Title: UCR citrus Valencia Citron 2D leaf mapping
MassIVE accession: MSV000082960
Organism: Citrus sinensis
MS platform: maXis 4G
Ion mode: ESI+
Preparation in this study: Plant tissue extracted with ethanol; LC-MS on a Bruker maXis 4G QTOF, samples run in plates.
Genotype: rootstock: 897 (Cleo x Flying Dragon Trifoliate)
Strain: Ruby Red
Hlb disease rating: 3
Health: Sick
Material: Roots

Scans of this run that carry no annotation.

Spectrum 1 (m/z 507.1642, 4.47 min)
BEGIN PEAKS
119.0301 / 4.2
131.0378 / 4.2
143.0852 / 5.4
163.0397 / 13.1
175.0368 / 44.4
183.0835 / 4.2
184.0922 / 4.6
190.0649 / 5.7
191.0352 / 6.6
201.0574 / 11.4
202.0543 / 4.8
213.0494 / 14.4
241.0835 / 18.7
243.0719 / 4.5
243.1012 / 30.6
245.0786 / 4.3
251.0576 / 6.8
252.0830 / 4.8
254.9154 / 4.5
255.1045 / 10.0
267.1010 / 35.0
268.1059 / 10.8
283.1004 / 7.3
285.1129 / 100.0
286.1199 / 16.5
287.1330 / 6.2
334.9003 / 4.6
361.0775 / 17.7
362.0742 / 5.4
369.2936 / 5.1
429.1282 / 9.9
454.1419 / 4.8
471.1458 / 23.1
472.1401 / 9.1
489.1475 / 22.4
490.1534 / 8.8
END PEAKS

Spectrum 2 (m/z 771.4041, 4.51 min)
BEGIN PEAKS
132.0829 / 11.6
134.0562 / 9.5
159.0928 / 26.3
187.0837 / 16.1
187.1055 / 10.5
213.1411 / 9.8
214.1094 / 10.5
250.7278 / 13.3
254.2148 / 11.2
272.1739 / 15.1
280.1301 / 9.8
286.1479 / 16.1
310.1264 / 9.8
338.1447 / 19.3
355.1511 / 21.4
355.1943 / 10.5
369.1906 / 14.4
407.1214 / 13.3
408.2224 / 9.8
454.2234 / 12.6
472.2235 / 30.2
486.2668 / 10.2
510.9265 / 9.5
515.3597 / 11.6
526.2896 / 15.8
543.2703 / 9.5
557.3160 / 11.9
567.3048 / 11.2
569.3212 / 10.2
585.3264 / 15.4
640.2766 / 10.2
654.3285 / 17.2
672.3407 / 9.8
753.3782 / 16.8
754.3857 / 33.0
771.4045 / 100.0
END PEAKS

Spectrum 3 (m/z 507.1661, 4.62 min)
BEGIN PEAKS
123.0793 / 3.6
163.0375 / 2.1
175.0390 / 18.4
189.0222 / 2.8
189.0552 / 3.3
191.0350 / 4.4
201.0575 / 5.5
212.0453 / 3.9
213.0556 / 4.5
215.0778 / 2.9
216.0727 / 2.3
241.0859 / 10.4
242.0885 / 3.3
243.0777 / 2.4
243.1042 / 22.2
244.0998 / 2.9
267.1005 / 26.7
268.1049 / 4.6
283.0961 / 3.2
285.1131 / 100.0
286.1150 / 15.8
361.0751 / 3.3
453.1276 / 3.0
454.1373 / 2.4
471.1449 / 3.8
488.1451 / 3.8
END PEAKS

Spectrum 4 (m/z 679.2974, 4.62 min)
BEGIN PEAKS
107.0503 / 12.9
123.0445 / 16.6
147.1138 / 19.5
171.1180 / 13.3
175.0740 / 18.3
175.1146 / 15.8
182.0994 / 12.9
205.0494 / 23.2
231.0725 / 15.8
241.1233 / 13.7
279.1398 / 15.8
291.1651 / 27.4
318.0823 / 13.3
337.1798 / 19.1
341.1582 / 13.7
347.2253 / 13.7
353.1694 / 17.8
365.2073 / 19.9
366.2140 / 25.7
371.1803 / 25.3
375.1989 / 49.0
393.2087 / 14.9
396.2182 / 17.8
415.2058 / 70.6
421.2075 / 35.3
439.2129 / 71.4
440.1584 / 34.0
440.2176 / 26.6
441.1460 / 14.9
457.2183 / 51.5
475.2284 / 41.9
476.2355 / 40.7
517.1775 / 15.4
517.2384 / 100.0
518.2479 / 23.7
679.3026 / 23.7
END PEAKS

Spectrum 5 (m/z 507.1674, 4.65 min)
BEGIN PEAKS
99.0803 / 3.1
111.0801 / 2.4
123.0816 / 2.4
163.0378 / 9.1
173.0602 / 4.4
175.0402 / 20.3
176.0429 / 2.5
184.0515 / 2.1
189.0241 / 2.7
189.0526 / 5.3
191.0382 / 3.4
201.0557 / 4.5
205.1098 / 2.5
213.0551 / 3.3
215.0298 / 2.3
216.0766 / 2.9
227.0732 / 2.3
229.0869 / 2.5
241.0853 / 8.0
243.1021 / 25.3
245.0811 / 55.1
246.0820 / 3.5
265.0839 / 2.4
267.0643 / 14.0
267.1017 / 34.2
268.1047 / 6.5
285.0741 / 10.1
285.1133 / 100.0
286.1157 / 11.7
287.1213 / 2.8
471.1430 / 7.6
END PEAKS

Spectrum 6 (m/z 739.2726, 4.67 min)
BEGIN PEAKS
141.0796 / 3.0
227.0683 / 3.4
229.1113 / 4.0
245.0642 / 4.4
245.0832 / 6.7
246.0878 / 6.8
267.0600 / 43.2
267.1150 / 5.0
269.0675 / 3.4
285.0739 / 8.2
286.0898 / 5.1
328.0555 / 4.9
339.1105 / 3.7
341.0626 / 3.9
349.0458 / 3.0
360.8802 / 3.0
371.2234 / 3.0
404.0989 / 3.5
424.9480 / 3.5
451.2042 / 3.4
475.2338 / 3.4
485.1289 / 3.0
490.1901 / 3.3
490.2722 / 3.9
491.2361 / 3.3
494.8603 / 4.0
495.2000 / 100.0
496.2022 / 24.0
497.1978 / 5.1
500.6549 / 3.0
522.7311 / 3.7
614.7258 / 3.8
675.9220 / 3.4
690.1914 / 3.9
717.0786 / 3.4
739.2701 / 8.4
END PEAKS

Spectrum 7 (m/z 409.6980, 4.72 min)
BEGIN PEAKS
86.0951 / 3.4
130.0633 / 8.4
170.0620 / 2.1
212.1029 / 1.2
217.0573 / 1.1
218.0990 / 1.2
245.1251 / 1.5
248.0565 / 2.2
254.1201 / 1.1
272.8833 / 1.1
283.1550 / 1.1
300.1219 / 1.4
303.0005 / 1.4
303.1509 / 1.3
330.1648 / 1.9
331.1654 / 1.1
332.1692 / 1.1
338.1620 / 3.0
339.1657 / 1.3
341.0967 / 1.1
342.1168 / 1.5
344.1105 / 1.1
345.1790 / 2.4
347.1709 / 2.4
360.1743 / 1.7
360.6911 / 1.5
367.1816 / 1.2
371.1063 / 1.6
374.1794 / 2.3
374.6891 / 1.1
379.1632 / 1.2
387.1833 / 1.4
395.6995 / 3.1
396.2000 / 2.0
400.6991 / 2.4
409.6980 / 100.0
END PEAKS

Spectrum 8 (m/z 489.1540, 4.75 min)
BEGIN PEAKS
111.0793 / 8.7
123.0826 / 4.8
147.0430 / 5.9
159.0443 / 3.8
163.0402 / 7.6
173.0592 / 4.1
175.0403 / 36.6
176.0410 / 4.2
187.0420 / 21.4
188.0451 / 3.0
189.0533 / 8.8
191.0353 / 6.3
200.0436 / 3.4
201.0544 / 8.3
213.0582 / 7.2
215.0272 / 4.9
215.0682 / 15.5
229.0835 / 4.6
239.0718 / 7.1
241.0881 / 7.2
243.0667 / 4.2
243.1016 / 42.6
244.1077 / 10.5
251.0672 / 3.3
267.1021 / 40.3
268.1016 / 7.1
285.1109 / 100.0
286.1123 / 12.4
291.0965 / 3.8
303.0693 / 3.0
355.0445 / 3.6
413.1067 / 3.4
415.1219 / 3.7
453.1311 / 18.5
472.1417 / 3.8
489.1579 / 29.5
END PEAKS

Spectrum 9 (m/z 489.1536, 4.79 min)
BEGIN PEAKS
123.0789 / 10.1
147.0446 / 3.4
163.0386 / 6.4
173.0690 / 2.9
173.1309 / 2.8
175.0392 / 24.8
176.0395 / 4.2
187.0388 / 21.0
188.0404 / 6.6
189.0541 / 11.0
191.0329 / 3.8
192.0357 / 6.0
199.0367 / 3.4
201.0542 / 7.2
203.0670 / 2.4
213.0515 / 3.2
215.0642 / 2.9
229.0471 / 4.3
229.7688 / 2.8
241.0886 / 7.2
243.1004 / 37.5
244.1028 / 3.8
267.1008 / 39.2
268.1006 / 7.9
279.0936 / 4.0
281.1314 / 2.8
282.1234 / 3.8
285.1108 / 100.0
286.1089 / 6.1
287.1183 / 4.2
305.0701 / 3.0
374.1854 / 2.8
425.1882 / 2.7
453.1361 / 7.8
454.1599 / 3.7
489.1529 / 19.3
END PEAKS

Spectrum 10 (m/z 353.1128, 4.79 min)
BEGIN PEAKS
165.0221 / 2.8
184.2082 / 4.4
213.9879 / 2.6
214.9293 / 3.0
217.0503 / 3.1
237.9827 / 3.6
244.1077 / 2.5
248.9358 / 2.6
253.0668 / 4.0
262.1174 / 2.6
270.0497 / 3.6
271.2065 / 3.0
274.0565 / 2.6
279.1076 / 3.1
281.0570 / 3.0
283.0656 / 2.9
295.0717 / 8.9
296.0854 / 3.4
297.0527 / 4.8
298.0622 / 4.5
305.8921 / 4.0
306.8808 / 3.8
312.0762 / 5.1
321.0959 / 2.9
322.0672 / 3.0
323.0691 / 12.2
323.1102 / 2.5
324.0716 / 3.1
325.0856 / 2.6
326.1281 / 4.1
327.1899 / 2.6
333.9119 / 2.6
338.0855 / 3.0
346.1898 / 2.5
351.1331 / 3.1
353.1133 / 100.0
END PEAKS

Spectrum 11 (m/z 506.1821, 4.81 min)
BEGIN PEAKS
123.0802 / 10.6
175.0380 / 52.8
187.0376 / 35.3
191.0151 / 7.2
201.0533 / 13.3
212.0480 / 9.4
213.0607 / 9.2
217.9229 / 7.8
219.2792 / 9.4
229.0789 / 7.8
238.0638 / 7.8
241.0870 / 13.6
243.1020 / 32.2
266.8915 / 6.4
267.1026 / 30.3
268.0193 / 10.6
268.1061 / 11.9
275.1553 / 6.4
279.1058 / 10.8
282.0120 / 7.2
285.1140 / 100.0
286.1146 / 18.3
303.1191 / 6.7
338.1370 / 7.2
360.9460 / 7.8
373.0621 / 11.1
374.1131 / 6.4
381.8112 / 6.7
453.1426 / 10.8
454.0658 / 8.3
464.9704 / 7.8
468.0749 / 9.2
489.1498 / 7.2
490.1579 / 11.1
503.0077 / 7.8
504.2876 / 10.3
END PEAKS

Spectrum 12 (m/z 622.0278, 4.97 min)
BEGIN PEAKS
90.9744 / 2.7
167.9427 / 2.4
171.9513 / 2.8
177.0401 / 2.9
189.0144 / 3.3
196.0873 / 3.0
208.9668 / 3.0
226.9775 / 2.9
231.9074 / 2.6
243.0642 / 2.6
245.9408 / 7.0
246.9247 / 3.2
254.9134 / 2.7
266.9678 / 2.4
267.9429 / 3.5
269.9946 / 2.9
274.9396 / 4.0
291.9318 / 2.4
305.9585 / 2.4
309.9605 / 2.4
310.1173 / 3.0
325.1079 / 3.9
331.9580 / 3.5
334.9331 / 2.6
349.9637 / 6.3
357.0958 / 2.5
360.0593 / 4.4
393.9558 / 5.2
411.9777 / 2.6
475.9887 / 9.2
477.9920 / 6.6
519.9963 / 2.5
528.1605 / 2.5
540.0024 / 11.3
558.0308 / 3.7
622.0250 / 100.0
END PEAKS

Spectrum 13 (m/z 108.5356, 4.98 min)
BEGIN PEAKS
77.9965 / 15.0
87.0025 / 28.3
96.0094 / 100.0
99.0108 / 22.8
105.0292 / 18.1
END PEAKS

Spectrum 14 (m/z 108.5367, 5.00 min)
BEGIN PEAKS
77.9982 / 22.6
86.0069 / 47.3
87.0023 / 100.0
89.0072 / 38.7
95.0110 / 29.0
END PEAKS

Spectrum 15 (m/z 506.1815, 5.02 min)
BEGIN PEAKS
123.0820 / 7.0
124.0837 / 3.9
163.0370 / 5.4
173.0609 / 2.7
175.0390 / 50.4
176.0432 / 7.2
187.8620 / 2.9
189.0233 / 4.8
191.0331 / 4.1
201.0534 / 6.5
201.0984 / 2.6
212.0140 / 2.7
215.0704 / 3.3
232.1242 / 2.5
237.0548 / 2.5
238.8647 / 2.8
239.0707 / 2.3
241.0841 / 21.4
243.1008 / 40.3
244.1057 / 7.1
249.0690 / 2.9
267.0660 / 3.9
267.1006 / 33.0
268.1000 / 4.2
269.0853 / 2.9
284.9668 / 3.2
285.1119 / 100.0
286.1180 / 20.5
287.1294 / 3.4
362.0908 / 2.4
385.2096 / 5.2
399.1126 / 2.5
453.1516 / 2.3
461.1351 / 2.4
489.1450 / 2.8
490.1177 / 2.8
END PEAKS

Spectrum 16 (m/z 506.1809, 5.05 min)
BEGIN PEAKS
161.0552 / 4.3
175.0381 / 10.8
176.0484 / 2.5
187.0307 / 3.0
189.0502 / 3.3
191.0363 / 2.9
199.0774 / 4.4
201.0609 / 3.4
227.0707 / 2.7
241.0814 / 5.4
243.0991 / 4.7
244.1048 / 2.3
267.0998 / 16.5
268.1119 / 4.3
285.1117 / 100.0
286.1201 / 7.8
370.9587 / 2.5
403.1223 / 2.5
463.1109 / 2.2
469.1234 / 2.6
506.1797 / 3.9
END PEAKS

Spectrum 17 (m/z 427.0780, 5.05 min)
BEGIN PEAKS
99.9828 / 5.2
129.0704 / 5.5
212.9649 / 7.7
213.0539 / 9.5
219.9292 / 4.9
232.0693 / 6.8
239.0685 / 7.4
258.9244 / 6.5
274.9279 / 3.7
323.0561 / 6.2
330.8681 / 6.5
341.0935 / 7.7
363.0245 / 5.8
366.8676 / 10.5
371.8504 / 4.9
397.0508 / 8.0
399.1497 / 7.1
407.0954 / 5.5
411.1564 / 5.5
414.9589 / 3.4
425.0843 / 4.0
427.0762 / 100.0
END PEAKS

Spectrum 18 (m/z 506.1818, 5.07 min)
BEGIN PEAKS
105.0714 / 4.1
123.0792 / 3.0
152.0326 / 3.5
163.0373 / 3.1
173.0714 / 5.4
175.0395 / 25.7
189.0558 / 11.3
189.1682 / 3.8
199.0379 / 6.2
199.0764 / 3.1
201.0543 / 5.6
205.1031 / 3.2
227.0777 / 4.7
234.0802 / 3.1
234.9131 / 3.4
241.0872 / 13.2
242.0123 / 3.5
243.1018 / 34.8
244.1085 / 6.7
267.1004 / 27.5
269.1084 / 3.1
285.1132 / 100.0
286.1125 / 14.7
287.1107 / 7.4
301.1667 / 4.3
327.2076 / 2.9
349.0725 / 3.5
376.0791 / 2.9
395.2601 / 3.0
415.1082 / 3.5
422.1122 / 6.0
432.6924 / 3.2
436.8578 / 3.6
455.1846 / 3.8
471.1443 / 4.4
506.1819 / 4.6
END PEAKS

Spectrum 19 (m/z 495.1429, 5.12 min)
BEGIN PEAKS
147.0475 / 5.7
187.0384 / 11.1
192.0437 / 5.1
203.0717 / 7.2
210.9196 / 6.3
213.0519 / 9.3
227.0558 / 7.2
238.1158 / 6.9
267.0345 / 7.2
295.1157 / 5.7
305.1186 / 6.3
334.0798 / 5.7
338.9951 / 7.8
345.0425 / 8.4
345.1840 / 9.3
346.9992 / 6.0
350.6510 / 7.2
353.0508 / 6.6
367.1720 / 7.2
387.9644 / 6.6
392.9434 / 5.4
418.0588 / 5.4
421.1517 / 5.7
437.1828 / 9.3
446.8186 / 8.7
449.3079 / 7.5
452.5343 / 7.5
454.9778 / 6.9
468.0986 / 6.0
470.8650 / 7.8
477.1224 / 6.9
479.1429 / 9.3
484.0477 / 6.3
484.1467 / 5.7
493.1260 / 9.6
495.1413 / 100.0
END PEAKS

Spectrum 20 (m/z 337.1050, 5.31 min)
BEGIN PEAKS
98.9751 / 14.2
116.9837 / 12.7
124.9933 / 4.8
134.9933 / 15.0
135.0800 / 4.8
145.0993 / 6.6
148.0519 / 5.2
149.1365 / 4.8
149.9885 / 5.4
153.0080 / 7.5
156.0404 / 4.8
158.0136 / 11.5
161.0657 / 6.9
180.0632 / 5.4
186.2092 / 4.6
187.1537 / 6.0
196.0738 / 6.4
207.0182 / 6.7
209.1373 / 4.9
221.0992 / 7.0
229.1007 / 11.4
234.0914 / 21.5
239.1922 / 4.9
243.0977 / 18.5
258.1140 / 5.1
259.1036 / 6.4
267.1042 / 4.8
273.0768 / 8.7
273.1050 / 5.7
274.0984 / 10.3
275.1490 / 4.8
282.1167 / 6.7
285.1330 / 5.1
293.0617 / 4.8
333.1855 / 6.7
337.1045 / 100.0
END PEAKS

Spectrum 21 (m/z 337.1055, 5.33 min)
BEGIN PEAKS
81.0310 / 2.4
98.9744 / 2.3
116.9851 / 5.0
140.0013 / 10.3
157.1005 / 5.0
158.0127 / 6.1
159.0424 / 3.2
161.0555 / 4.3
168.0585 / 3.0
180.0580 / 4.1
203.0918 / 2.8
216.1147 / 3.7
217.1353 / 3.9
218.0548 / 3.1
221.1358 / 2.3
225.0823 / 4.5
225.1209 / 2.9
227.0660 / 2.5
229.0934 / 2.3
229.2613 / 2.3
231.1380 / 2.4
234.0930 / 3.2
235.0953 / 3.5
243.0945 / 4.3
259.1128 / 3.2
260.1090 / 2.4
261.1124 / 3.3
294.1203 / 4.9
304.1095 / 3.3
305.1066 / 2.9
305.1887 / 3.0
307.1724 / 2.5
313.1961 / 2.5
315.0990 / 2.6
315.1605 / 5.0
337.1056 / 100.0
END PEAKS

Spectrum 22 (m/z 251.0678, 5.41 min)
BEGIN PEAKS
138.0562 / 0.6
233.0865 / 0.7
241.8029 / 0.8
243.1728 / 1.0
245.2977 / 2.1
251.0665 / 100.0
END PEAKS

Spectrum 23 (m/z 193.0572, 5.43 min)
BEGIN PEAKS
128.9527 / 7.8
129.0682 / 11.0
135.0340 / 14.7
139.0441 / 9.0
149.1350 / 9.8
153.0680 / 9.0
155.0861 / 8.2
161.0362 / 11.8
161.1459 / 11.8
167.1415 / 7.3
169.9741 / 8.6
170.0423 / 100.0
170.9573 / 12.2
172.0356 / 14.7
176.0706 / 11.4
177.0513 / 13.5
179.0453 / 23.3
182.0499 / 13.1
183.0836 / 6.9
193.0565 / 47.3
END PEAKS

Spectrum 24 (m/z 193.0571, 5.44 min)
BEGIN PEAKS
108.9593 / 8.6
109.0909 / 7.7
128.9473 / 5.6
133.0794 / 8.2
135.0456 / 10.3
142.9750 / 12.9
151.0868 / 9.0
152.0103 / 13.7
152.0352 / 15.9
160.0048 / 11.6
161.0363 / 100.0
163.0303 / 4.7
170.0440 / 83.3
170.1562 / 13.3
171.0416 / 13.3
172.0212 / 9.9
178.7838 / 15.0
179.0466 / 67.4
180.7939 / 10.7
181.0353 / 16.3
184.0591 / 18.5
185.0578 / 24.5
189.9405 / 9.9
193.0582 / 18.0
END PEAKS

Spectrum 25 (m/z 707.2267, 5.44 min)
BEGIN PEAKS
229.0919 / 4.6
251.0316 / 4.5
251.0686 / 100.0
252.0412 / 2.4
252.0722 / 8.7
266.0768 / 4.5
269.0771 / 16.9
270.0852 / 7.0
275.0789 / 3.8
303.0528 / 3.1
362.1032 / 2.6
371.1043 / 11.5
372.1025 / 2.2
380.1088 / 3.3
381.1072 / 2.6
476.1398 / 18.4
477.1432 / 6.3
478.6601 / 3.3
479.1415 / 15.6
480.1544 / 3.9
603.5401 / 2.2
END PEAKS

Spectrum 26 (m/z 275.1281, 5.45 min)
BEGIN PEAKS
155.0844 / 4.0
167.0720 / 2.4
169.1057 / 5.3
170.0393 / 4.7
174.0620 / 2.2
186.0679 / 3.6
197.0303 / 4.0
199.0375 / 3.6
202.0511 / 4.6
211.0846 / 3.0
213.0267 / 3.3
213.0578 / 7.8
214.0320 / 3.2
214.0634 / 12.2
215.0600 / 2.4
229.0129 / 2.6
229.0862 / 100.0
230.0887 / 17.1
233.1281 / 3.2
236.1292 / 2.9
243.0759 / 3.3
246.9559 / 2.7
256.0479 / 3.9
257.0909 / 4.3
265.0476 / 6.9
266.0696 / 30.3
267.0566 / 2.6
272.1594 / 3.9
END PEAKS

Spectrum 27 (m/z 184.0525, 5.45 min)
BEGIN PEAKS
97.9663 / 4.0
113.9651 / 6.7
115.9827 / 12.1
116.9716 / 8.4
127.9807 / 10.1
129.0776 / 5.1
131.9773 / 12.1
137.9602 / 12.8
141.0722 / 6.7
141.9531 / 15.8
141.9836 / 5.7
143.0242 / 13.5
143.9953 / 8.4
146.0624 / 10.1
152.0333 / 11.1
153.0349 / 11.1
159.9678 / 25.2
161.0368 / 95.0
164.0591 / 4.0
165.0645 / 11.5
170.0403 / 100.0
172.0285 / 10.1
177.9844 / 14.8
179.0480 / 32.0
182.0570 / 6.1
END PEAKS

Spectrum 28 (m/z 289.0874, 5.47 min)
BEGIN PEAKS
121.0256 / 2.4
121.0653 / 2.6
129.0287 / 2.5
131.0073 / 2.5
133.0473 / 2.9
170.0438 / 2.7
175.0156 / 2.2
175.0392 / 13.9
179.0527 / 4.5
183.0822 / 2.3
185.0583 / 2.3
187.0374 / 7.8
211.0668 / 4.9
213.0577 / 5.9
220.0613 / 2.7
229.0854 / 30.6
230.0817 / 6.0
234.0195 / 2.7
241.0539 / 2.2
248.0558 / 11.3
249.0453 / 3.0
251.0686 / 30.5
257.0607 / 22.9
257.2592 / 3.2
266.0714 / 67.3
266.2065 / 2.2
269.0840 / 11.3
271.0266 / 3.1
273.0737 / 2.8
275.0750 / 100.0
275.2314 / 2.7
276.0811 / 5.5
283.0359 / 3.2
284.0828 / 3.1
285.0439 / 6.9
287.0746 / 5.4
END PEAKS

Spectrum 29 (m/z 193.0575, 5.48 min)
BEGIN PEAKS
82.0263 / 17.1
114.9716 / 9.0
128.0631 / 14.8
128.9516 / 17.1
130.0036 / 9.5
133.0624 / 20.5
133.0877 / 12.4
143.0264 / 32.4
152.0321 / 24.8
155.0809 / 14.3
161.0354 / 98.1
161.0592 / 39.5
164.9828 / 13.8
167.1362 / 10.0
168.9698 / 8.6
169.9488 / 13.3
170.0439 / 100.0
172.0200 / 20.9
173.0461 / 17.6
173.1930 / 10.9
178.8671 / 18.1
179.0450 / 54.8
180.0504 / 14.3
182.0495 / 27.1
184.0512 / 40.5
185.0534 / 14.3
188.0467 / 12.9
188.9658 / 24.3
193.0540 / 64.3
END PEAKS

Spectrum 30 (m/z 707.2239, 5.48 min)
BEGIN PEAKS
251.0106 / 2.8
251.0667 / 100.0
252.0702 / 13.8
257.0656 / 3.8
266.0713 / 5.0
269.0776 / 31.1
275.0732 / 3.7
292.1013 / 2.6
371.1080 / 7.8
381.1070 / 2.5
476.1389 / 12.1
477.1422 / 3.5
479.1442 / 19.5
480.0840 / 2.5
480.1548 / 7.4
END PEAKS

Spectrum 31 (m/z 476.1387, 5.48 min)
BEGIN PEAKS
175.0405 / 4.8
229.0855 / 53.9
230.0892 / 10.7
251.0680 / 100.0
252.0726 / 7.8
266.0672 / 3.6
269.0770 / 37.5
270.0816 / 5.0
275.0733 / 2.8
281.1216 / 2.0
362.1031 / 2.1
371.1046 / 7.8
END PEAKS

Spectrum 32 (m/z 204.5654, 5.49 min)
BEGIN PEAKS
114.9711 / 35.4
116.0557 / 35.4
128.0574 / 30.5
128.8819 / 20.7
128.9473 / 25.6
144.0923 / 36.6
144.9922 / 20.7
151.0118 / 82.9
154.0744 / 30.5
157.0581 / 24.4
160.0193 / 70.8
167.0520 / 24.4
169.0244 / 62.2
170.0412 / 43.9
172.0267 / 48.8
179.0221 / 23.2
179.0502 / 30.5
181.0630 / 35.4
182.0493 / 51.2
183.0238 / 35.4
185.0601 / 62.2
186.1077 / 34.2
187.9460 / 29.3
192.0424 / 100.0
192.8614 / 17.1
193.0535 / 85.4
200.0443 / 30.5
203.0620 / 15.9
END PEAKS

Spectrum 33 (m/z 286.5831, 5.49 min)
BEGIN PEAKS
83.0860 / 12.1
99.0791 / 11.1
105.0714 / 10.1
107.0721 / 13.6
132.9650 / 14.1
134.9531 / 11.1
151.0082 / 14.6
155.0782 / 5.5
159.0441 / 11.6
179.0462 / 15.1
185.0607 / 14.1
186.0641 / 8.5
195.1382 / 12.6
197.0643 / 6.5
200.0372 / 9.0
211.0740 / 20.6
214.1164 / 13.6
217.0164 / 13.6
217.0859 / 8.0
228.0250 / 8.0
228.7428 / 6.0
229.0847 / 89.5
230.0858 / 15.1
237.0503 / 14.6
239.0324 / 15.6
248.0360 / 17.6
252.9781 / 13.6
257.0394 / 13.6
265.1239 / 15.1
266.0682 / 60.3
270.1349 / 9.5
273.0770 / 23.6
274.0689 / 11.6
275.0100 / 19.1
275.0735 / 100.0
285.0393 / 20.6
END PEAKS

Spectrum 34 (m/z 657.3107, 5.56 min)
BEGIN PEAKS
125.0931 / 2.2
142.9421 / 1.4
187.0980 / 2.5
189.0959 / 1.5
209.0792 / 2.8
227.0897 / 2.7
228.0854 / 1.6
245.1367 / 3.1
246.1338 / 1.4
247.1459 / 2.6
267.1248 / 1.6
337.0785 / 1.3
339.1143 / 2.1
353.0836 / 1.6
355.1380 / 1.3
359.9944 / 1.4
413.0980 / 1.7
413.1766 / 14.7
413.8621 / 2.5
414.1833 / 2.0
415.1837 / 2.5
441.8609 / 1.7
448.9493 / 1.4
453.0599 / 1.7
453.2039 / 8.0
454.2199 / 3.6
461.1022 / 2.1
465.0907 / 1.8
549.0334 / 1.5
550.1830 / 1.4
550.6959 / 1.4
552.4195 / 2.0
555.2083 / 1.5
605.1492 / 2.2
654.1974 / 2.1
657.3112 / 100.0
END PEAKS

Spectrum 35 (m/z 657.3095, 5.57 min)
BEGIN PEAKS
91.9463 / 1.4
169.0507 / 2.0
169.0878 / 1.8
170.0423 / 1.8
187.1013 / 3.5
189.0635 / 1.8
191.0685 / 1.7
197.9070 / 1.8
213.0590 / 1.5
227.0899 / 5.2
245.1382 / 5.8
252.0046 / 1.5
267.1260 / 1.4
286.0612 / 1.4
299.2184 / 1.8
325.0558 / 1.4
351.1700 / 2.0
383.1602 / 1.8
395.1587 / 1.4
409.1289 / 1.5
413.1332 / 2.5
413.1792 / 10.9
414.1785 / 1.4
415.0026 / 1.5
425.8822 / 1.7
453.1470 / 1.6
453.2117 / 2.5
454.2151 / 2.8
505.9515 / 2.8
510.9940 / 1.4
527.0050 / 1.6
585.8007 / 1.6
587.2180 / 3.5
591.2899 / 1.4
637.1479 / 1.4
657.3079 / 100.0
END PEAKS

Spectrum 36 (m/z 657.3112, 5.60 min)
BEGIN PEAKS
123.8520 / 2.3
158.9635 / 1.7
170.0865 / 2.5
187.0956 / 6.7
227.0820 / 3.1
239.0734 / 1.7
245.1333 / 4.9
253.0250 / 1.9
267.1183 / 5.6
285.0462 / 2.5
287.3297 / 3.3
313.0724 / 1.7
313.1010 / 5.9
321.7563 / 2.0
327.1156 / 1.7
337.1126 / 1.7
353.1270 / 2.3
387.1992 / 1.9
396.1252 / 2.5
408.0956 / 2.2
413.1764 / 21.3
414.1817 / 3.1
414.2130 / 1.7
436.9538 / 1.8
447.1222 / 2.1
453.2078 / 9.1
454.2106 / 3.0
477.1386 / 2.3
500.9982 / 1.9
527.9800 / 2.2
598.1180 / 1.9
599.3650 / 2.7
600.2778 / 2.7
619.3132 / 4.1
620.3187 / 2.2
657.3087 / 100.0
END PEAKS

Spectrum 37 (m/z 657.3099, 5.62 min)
BEGIN PEAKS
87.0450 / 3.3
147.0040 / 3.3
158.9632 / 3.6
187.0969 / 5.6
188.1003 / 3.4
201.0446 / 3.0
210.8880 / 3.7
227.0854 / 3.0
239.0535 / 3.7
245.1350 / 4.1
246.1328 / 3.4
270.1212 / 2.9
317.1855 / 3.8
322.8611 / 2.7
329.1725 / 4.1
355.1164 / 3.1
357.9128 / 3.1
407.8410 / 3.1
408.4251 / 2.6
413.1732 / 20.3
429.1225 / 2.6
433.2441 / 2.7
453.2220 / 4.8
468.0651 / 5.9
469.1354 / 3.8
471.7691 / 2.6
475.1652 / 3.1
484.8486 / 4.0
515.2230 / 2.9
538.1595 / 3.0
538.8489 / 4.9
546.9461 / 3.1
574.4391 / 3.6
601.1705 / 4.4
654.3518 / 3.0
657.3069 / 100.0
END PEAKS

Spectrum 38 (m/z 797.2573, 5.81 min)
BEGIN PEAKS
281.0790 / 100.0
282.0823 / 14.3
299.0882 / 30.5
300.0908 / 5.5
305.0867 / 7.0
416.1213 / 28.1
417.1200 / 3.3
425.1261 / 7.5
536.1613 / 32.2
536.6625 / 20.5
537.1635 / 8.2
537.6640 / 2.0
539.1671 / 30.8
540.1698 / 9.0
541.1712 / 2.3
END PEAKS

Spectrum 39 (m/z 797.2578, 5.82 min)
BEGIN PEAKS
281.0775 / 100.0
282.0801 / 12.5
283.0868 / 2.4
299.0890 / 30.1
300.0938 / 2.7
536.1606 / 2.3
539.1680 / 27.6
540.1708 / 13.1
541.1773 / 2.2
END PEAKS

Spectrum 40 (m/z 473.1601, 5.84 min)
BEGIN PEAKS
159.0417 / 8.5
175.0394 / 46.5
189.0202 / 7.7
189.0520 / 16.3
190.0586 / 5.5
191.0320 / 11.7
199.0417 / 5.5
199.1229 / 5.8
201.0618 / 13.5
203.0305 / 6.1
213.0588 / 12.0
214.0524 / 6.4
215.0615 / 8.0
229.0883 / 6.6
241.0877 / 7.5
250.9419 / 4.9
266.1150 / 7.7
267.0986 / 20.8
269.1240 / 10.2
281.0772 / 4.9
281.1154 / 31.8
283.1315 / 33.3
285.1096 / 8.0
319.0518 / 6.9
337.0833 / 6.4
347.0340 / 4.9
386.9388 / 8.0
387.0873 / 100.0
388.0846 / 33.3
399.0930 / 6.4
415.3562 / 5.6
455.1498 / 57.3
456.1581 / 15.3
457.1656 / 14.6
471.1349 / 6.9
473.1571 / 30.4
END PEAKS
